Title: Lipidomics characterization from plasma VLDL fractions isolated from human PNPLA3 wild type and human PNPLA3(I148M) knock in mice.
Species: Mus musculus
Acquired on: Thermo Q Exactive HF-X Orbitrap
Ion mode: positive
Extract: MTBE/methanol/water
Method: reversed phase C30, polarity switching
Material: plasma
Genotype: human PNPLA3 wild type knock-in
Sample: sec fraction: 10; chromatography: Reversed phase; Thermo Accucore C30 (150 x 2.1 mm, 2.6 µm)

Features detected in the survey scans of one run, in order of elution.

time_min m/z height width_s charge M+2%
22.75 371.315 3.3e5 8 - -
22.75 549.538 2.8e5 173 - -
22.75 384.347 2.7e5 13 - -
22.75 1072.062 2.6e5 79 - -
22.75 222.171 2.5e5 16 - -
22.75 224.906 2.5e5 9 - -
22.75 791.690 2.4e5 44 - -
22.75 306.300 2.2e5 6 - -
22.75 295.249 2.2e5 89 - -
22.75 440.385 2.0e5 9 - -
22.75 230.124 1.8e5 5 - -
22.75 287.222 1.8e5 4 - -
22.75 251.125 1.8e5 6 - -
22.76 278.269 4.3e5 9 - -
22.76 864.839 4.2e5 5 - -
22.76 509.475 4.1e5 10 - -
22.76 420.332 3.5e5 10 - -
22.76 245.226 3.2e5 4 - -
22.76 332.149 3.1e5 14 - -
22.76 327.008 2.4e5 69 - -
22.76 549.482 2.3e5 41 - -
22.76 621.600 2.2e5 79 - -
22.76 302.233 2.2e5 13 - -
22.76 279.158 2.2e5 11 - -
22.76 217.120 2.2e5 32 - -
22.76 582.565 2.1e5 11 - -
22.76 432.281 2.1e5 11 - -
22.76 381.340 2.1e5 52 - -
22.76 267.207 2.1e5 13 - -
22.76 328.285 1.9e5 8 - -
22.78 231.094 4.4e5 23 - -
22.78 201.164 4.3e5 6 - -
22.78 723.512 4.3e5 7 - -
22.78 271.227 4.2e5 11 - -
22.78 261.242 4.2e5 10 - -
22.78 354.337 4.0e5 14 - -
22.78 205.195 4.0e5 4 - -
22.78 313.288 3.7e5 4 - -
22.78 565.537 3.6e5 13 - -
22.78 713.656 3.4e5 21 - -
22.78 421.352 3.0e5 44 - -
22.78 535.502 3.0e5 9 - -
22.78 526.502 2.7e5 8 - -
22.78 450.336 2.5e5 6 - -
22.78 313.143 2.5e5 8 - -
22.78 221.226 2.5e5 4 - -
22.78 266.196 2.5e5 134 - -
22.78 703.690 2.5e5 7 - -
22.78 593.569 2.5e5 42 - -
22.78 1100.094 2.5e5 17 - -
22.78 310.112 2.5e5 23 - -
22.78 360.181 2.4e5 7 - -
22.78 916.869 2.3e5 7 - -
22.78 327.301 2.2e5 25 - -
22.78 687.660 2.2e5 4 - -
22.78 785.822 2.1e5 75 - -
22.78 248.124 2.1e5 71 - -
22.78 702.690 2.1e5 5 - -
22.78 214.180 2.1e5 18 - -
22.78 283.187 2.0e5 12 - -
22.78 595.524 1.9e5 5 - -
22.78 261.196 1.7e5 6 - -
22.78 222.135 1.4e5 11 - -
22.79 261.258 4.0e5 5 - -
22.79 294.155 3.0e5 14 - -
22.79 481.444 2.4e5 7 - -
22.79 286.238 2.3e5 48 - -
22.79 310.311 2.0e5 5 - -
22.79 408.332 2.0e5 59 - -
22.79 252.109 1.9e5 9 - -
22.79 554.533 1.8e5 10 - -
22.79 1097.112 1.8e5 14 - -
22.79 361.033 1.7e5 6 - -
22.79 639.630 1.4e5 8 - -
22.81 419.315 4.0e5 9 - -
22.81 995.985 3.7e5 4 - -
22.81 363.310 3.4e5 20 - -
22.81 290.234 3.3e5 21 - -
22.81 537.506 3.2e5 13 - -
22.81 674.620 2.9e5 8 - -
22.81 477.478 2.3e5 95 - -
22.81 371.102 2.3e5 6 - -
22.81 329.005 2.2e5 134 - -
22.81 211.169 2.2e5 6 - -
22.81 757.791 2.1e5 41 - -
22.81 235.130 2.1e5 31 - -
22.81 255.218 2.1e5 38 - -
22.81 211.096 2.0e5 50 - -
22.81 605.601 2.0e5 19 - -
22.81 633.632 1.9e5 40 - -
22.82 265.091 4.5e5 264 - -
22.82 1099.092 3.7e5 181 - -
22.82 209.154 3.6e5 144 - -
22.82 219.086 3.1e5 40 - -
22.82 701.729 3.1e5 118 - -
22.82 272.970 2.9e5 32 - -
22.82 446.342 2.5e5 8 - -
22.82 679.635 2.5e5 237 - -
22.82 329.245 2.2e5 11 - -
22.82 1044.032 2.1e5 10 - -
22.82 610.596 2.1e5 11 - -
22.82 589.603 2.1e5 7 - -
22.82 453.325 2.0e5 33 - -
22.83 1014.999 2.2e5 19 - -
22.83 364.305 1.7e5 8 - -
22.85 313.996 2.2e5 12 - -
22.85 494.477 2.2e5 36 - -
22.85 960.897 2.1e5 9 - -
22.85 277.202 1.9e5 15 - -
22.85 894.849 1.7e5 5 - -
22.85 453.398 1.5e5 27 - -
22.87 890.854 3.5e5 7 - -
22.87 510.405 3.0e5 49 - -
22.87 600.468 1.5e5 8 - -
22.88 409.255 3.5e5 175 - -
22.88 1182.185 1.8e5 11 - -
22.88 267.143 1.5e5 38 - -
22.89 255.145 1.5e5 10 - -
22.89 297.167 1.4e5 4 - -
22.91 1098.089 4.3e5 181 - -
22.91 291.254 2.1e5 19 - -
22.91 941.969 1.6e5 8 - -
22.91 309.153 1.5e5 9 - -
22.91 335.978 1.4e5 5 - -
22.92 1068.077 1.9e5 76 - -
22.92 228.146 1.7e5 6 - -
22.92 806.815 1.6e5 8 - -
22.92 304.121 1.6e5 6 - -
22.92 243.157 1.5e5 7 - -
22.92 547.288 1.2e5 6 - -
22.95 230.124 1.8e5 9 - -
22.95 251.125 1.6e5 13 - -
22.97 265.127 2.7e5 146 - -
22.97 934.880 2.6e5 11 1 -
22.97 320.256 1.9e5 13 - -
22.97 341.157 1.8e5 49 - -
22.97 524.368 1.8e5 5 - -
22.97 288.130 1.4e5 10 - -
22.97 503.275 1.2e5 5 - -
22.98 752.521 2.8e5 148 - -
22.98 773.786 2.6e5 109 - -
22.98 213.171 1.7e5 5 - -
22.98 249.156 1.5e5 17 - -
22.98 201.123 1.3e5 6 - -
23.01 829.848 1.7e5 19 - -
23.01 293.172 1.4e5 8 - -
23.03 729.760 2.1e5 55 - -
23.03 345.188 2.1e5 18 - -
23.03 778.784 1.9e5 53 - -
23.03 224.906 1.7e5 10 - -
23.03 1028.010 1.5e5 8 - -
23.03 211.144 1.4e5 10 - -
23.03 269.211 1.4e5 8 - -
23.03 225.207 1.4e5 14 - -
23.04 350.266 4.1e5 147 - -
23.04 279.144 2.2e5 15 - -
23.04 731.721 1.6e5 11 - -
23.04 327.178 1.6e5 17 - -
23.04 610.596 1.6e5 7 - -
23.04 522.508 1.6e5 7 - -
23.04 222.135 1.5e5 32 - -
23.04 645.666 1.5e5 6 - -
23.04 617.635 1.4e5 10 - -
23.04 252.181 1.3e5 4 - -
23.06 1056.043 2.2e5 9 - -
23.06 384.347 2.1e5 24 - -
23.06 859.762 2.0e5 5 - -
23.06 432.238 2.0e5 63 - -
23.06 589.603 2.0e5 5 - -
23.06 740.702 1.8e5 16 - -
23.06 1100.093 1.8e5 38 - -
23.06 647.627 1.7e5 6 - -
23.06 229.105 1.6e5 16 - -
23.06 1084.074 1.5e5 15 - -
23.06 240.153 1.4e5 13 - -
23.07 212.176 1.7e5 6 - -
23.09 210.085 2.2e5 41 - -
23.10 475.394 1.5e5 9 - -
23.12 875.756 2.5e5 122 - -
23.12 769.693 2.4e5 113 - -
23.12 356.285 2.0e5 17 - -
23.12 261.196 1.8e5 19 - -
23.12 337.234 1.7e5 16 - -
23.12 918.885 1.6e5 4 - -
23.13 1044.030 2.1e5 21 - -
23.15 283.224 3.2e5 149 - -
23.15 1013.996 2.3e5 37 - -
23.15 281.159 2.3e5 61 - -
23.15 469.393 1.9e5 38 - -
23.15 806.815 1.7e5 6 - -
23.16 743.678 2.1e5 27 - -
23.16 998.028 1.4e5 5 - -
23.16 224.150 1.3e5 11 - -
23.18 990.866 2.1e5 4 - -
23.18 209.165 2.0e5 11 - -
23.18 270.142 1.9e5 24 - -
23.18 278.160 1.7e5 7 - -
23.18 263.187 1.7e5 7 - -
23.18 1085.078 1.4e5 9 - -
23.19 323.183 1.9e5 26 - -
23.19 360.324 1.9e5 18 - -
23.19 214.180 1.9e5 24 - -
23.19 321.264 1.7e5 32 - -
23.21 785.689 3.6e5 147 - -
23.21 444.324 2.6e5 37 - -
23.21 765.720 2.4e5 146 - -
23.21 739.703 1.8e5 6 - -
23.21 1069.082 1.6e5 11 - -
23.21 385.293 1.6e5 25 - -
23.21 283.187 1.5e5 27 - -
23.22 227.100 3.5e5 148 - -
23.22 1071.939 2.0e5 51 - -
23.22 518.260 1.9e5 76 - -
23.22 859.762 1.8e5 22 - -
23.22 813.854 1.7e5 7 - -
23.23 392.313 4.3e5 147 - -
23.23 750.753 2.2e5 59 - -
23.23 365.192 2.1e5 29 - -
23.23 263.081 2.0e5 27 - -
23.23 610.596 1.6e5 12 - -
23.23 686.439 1.5e5 16 - -
23.25 279.106 4.2e5 253 - -
23.25 938.010 3.5e5 180 - -
23.25 892.869 3.0e5 10 - -
23.25 527.435 2.8e5 149 - -
23.25 535.503 2.2e5 52 - -
23.25 241.202 2.1e5 40 - -
23.25 320.256 2.0e5 12 - -
23.25 311.183 2.0e5 47 - -
23.25 217.120 1.8e5 6 - -
23.25 407.335 1.6e5 9 - -
23.25 425.287 1.5e5 15 - -
23.25 264.181 1.4e5 9 - -
23.25 325.260 1.3e5 7 - -
23.26 390.298 2.8e5 145 - -
23.26 313.162 2.3e5 77 - -
23.26 309.130 2.2e5 149 - -
23.26 1012.016 2.0e5 44 - -
23.26 475.394 1.9e5 25 - -
23.26 255.218 1.9e5 8 - -
23.26 457.277 1.9e5 48 - -
23.26 494.477 1.6e5 9 - -
23.26 295.151 1.6e5 7 - -
23.26 240.153 1.4e5 10 - -
23.28 227.187 2.3e5 20 - -
23.28 337.160 1.7e5 8 - -
23.28 254.161 1.5e5 30 - -
23.29 733.725 1.4e5 6 - -
23.29 205.075 1.3e5 9 - -
23.31 589.604 1.6e5 8 - -
23.31 320.146 1.5e5 13 - -
23.31 225.207 1.4e5 18 - -
23.32 757.693 2.0e5 66 - -
23.32 669.628 1.8e5 15 - -
23.32 313.996 1.8e5 22 - -
23.34 677.663 1.5e5 11 - -
23.34 1128.125 1.4e5 4 - -
23.35 293.209 1.8e5 9 - -
23.35 420.332 1.6e5 25 - -
23.38 524.367 2.0e5 26 - -
23.38 329.245 1.8e5 10 - -
23.38 378.321 1.7e5 13 - -
23.38 453.325 1.6e5 21 - -
23.38 775.695 1.6e5 5 - -
23.38 349.198 1.5e5 7 - -
23.38 302.233 1.4e5 13 - -
23.38 806.815 1.3e5 11 - -
23.38 263.112 1.2e5 9 - -
23.40 249.156 1.5e5 11 - -
23.41 381.149 2.8e5 242 - -
23.41 801.818 1.8e5 25 - -
23.41 214.180 1.7e5 17 - -
23.41 325.260 1.6e5 5 - -
23.41 264.181 1.5e5 11 - -
23.41 466.376 1.4e5 11 - -
23.41 407.335 1.2e5 4 - -
23.43 1014.998 1.7e5 12 - -
23.43 862.878 1.6e5 5 - -
23.44 221.176 2.1e5 58 - -
23.44 494.477 1.6e5 10 - -
23.45 740.578 2.4e5 34 - -
23.45 343.224 2.2e5 48 - -
23.45 419.315 2.0e5 9 - -
23.45 217.120 1.7e5 17 - -
23.47 744.675 2.1e5 48 - -
23.47 496.385 2.0e5 23 - -
23.47 593.569 1.8e5 21 - -
23.47 327.178 1.5e5 7 - -
23.48 267.157 2.5e5 94 - -
23.48 291.254 2.0e5 17 - -
23.48 279.158 2.0e5 12 - -
23.48 373.183 1.8e5 21 - -
23.48 286.238 1.6e5 28 - -
23.48 245.136 1.4e5 10 - -
23.50 270.142 2.1e5 12 - -
23.50 257.136 1.7e5 10 - -
23.50 288.130 1.4e5 7 - -
23.51 582.565 2.1e5 7 - -
23.51 278.160 1.7e5 10 - -
23.51 674.620 1.5e5 10 - -
23.51 343.245 1.4e5 14 - -
23.53 1078.164 1.6e5 8 - -
23.54 787.688 2.5e5 30 - -
23.54 705.591 2.2e5 46 - -
23.54 1044.031 2.1e5 9 - -
23.54 1010.068 1.3e5 10 - -
23.56 258.156 1.6e5 18 - -
23.56 212.159 1.2e5 6 - -
23.57 1056.043 2.0e5 24 - -
23.57 549.482 1.8e5 46 - -
23.57 610.596 1.5e5 10 - -
23.59 522.509 1.9e5 22 - -
23.59 444.323 1.7e5 6 - -
23.59 224.905 1.7e5 12 - -
23.59 571.462 1.5e5 7 - -
23.59 947.917 1.4e5 4 - -
23.59 357.152 1.4e5 10 - -
23.60 605.600 1.6e5 6 - -
23.60 834.846 1.6e5 10 - -
23.62 202.144 2.8e5 242 - -
23.62 561.572 2.2e5 33 - -
23.62 619.596 2.1e5 25 - -
23.62 255.218 1.9e5 32 - -
23.62 735.638 1.9e5 18 - -
23.62 430.364 1.8e5 55 - -
23.62 547.289 1.7e5 5 - -
23.62 407.335 1.6e5 8 - -
23.62 419.315 1.6e5 4 - -
23.62 969.889 1.2e5 6 - -
23.63 369.350 4.4e5 4 - -
23.63 829.799 2.4e5 21 - -
23.63 215.175 2.3e5 148 - -
23.63 261.066 2.1e5 38 - -
23.63 381.340 1.8e5 24 - -
23.63 209.165 1.6e5 8 - -
23.64 340.332 2.1e5 132 - -
23.64 990.866 1.9e5 21 - -
23.64 360.324 1.8e5 11 - -
23.64 293.172 1.7e5 12 - -
23.64 378.321 1.6e5 6 - -
23.66 294.155 2.2e5 139 - -
23.66 787.688 2.2e5 45 - -
23.66 740.702 1.8e5 18 - -
23.66 213.171 1.7e5 28 - -
23.66 228.146 1.7e5 29 - -
23.66 755.677 1.5e5 10 - -
23.66 302.233 1.4e5 7 - -
23.66 320.146 1.3e5 8 - -
23.67 717.614 3.5e5 111 - -
23.67 743.678 2.0e5 28 - -
23.67 969.997 1.9e5 9 - -
23.67 249.133 1.9e5 4 - -
23.67 408.332 1.8e5 43 - -
23.67 277.202 1.6e5 18 - -
23.67 293.208 1.4e5 7 - -
23.69 994.073 3.5e5 138 - -
23.69 311.256 2.4e5 56 - -
23.69 255.145 2.1e5 38 - -
23.69 275.147 1.5e5 7 - -
23.70 1100.093 2.2e5 10 - -
23.70 338.217 1.8e5 28 - -
23.70 998.031 1.6e5 9 - -
23.70 329.157 1.4e5 7 - -
23.72 365.136 2.6e5 146 - -
23.73 730.659 2.0e5 63 - -
23.73 240.145 2.0e5 89 - -
23.73 496.385 1.7e5 12 - -
23.73 332.149 1.6e5 11 - -
23.75 1072.063 2.0e5 101 - -
23.75 419.315 1.6e5 33 - -
23.75 293.197 1.6e5 10 - -
23.75 475.394 1.5e5 11 - -
23.76 320.256 2.1e5 97 - -
23.76 785.823 1.6e5 9 - -
23.78 269.065 4.1e5 150 - -
23.78 268.102 2.9e5 245 - -
23.78 406.293 2.2e5 144 - -
23.78 1013.996 2.0e5 24 - -
23.78 327.178 1.7e5 14 - -
23.78 257.136 1.7e5 19 - -
23.78 286.134 1.6e5 5 - -
23.78 264.181 1.3e5 9 - -
23.78 245.136 1.2e5 8 - -
23.79 1040.046 2.2e5 64 - -
23.79 466.377 1.7e5 20 - -
23.79 235.118 1.6e5 21 - -
23.79 254.161 1.5e5 20 - -
23.80 829.800 1.9e5 6 - -
23.80 372.280 1.7e5 18 - -
23.80 225.207 1.5e5 7 - -
23.80 224.150 1.5e5 16 - -
23.82 226.130 2.1e5 65 - -
23.82 261.196 2.0e5 41 - -
23.82 304.121 2.0e5 55 - -
23.82 345.188 1.9e5 69 - -
23.82 283.187 1.6e5 9 - -
23.82 384.347 1.6e5 10 - -
23.82 277.202 1.5e5 4 - -
23.82 432.280 1.5e5 16 - -
23.83 281.122 4.5e5 155 - -
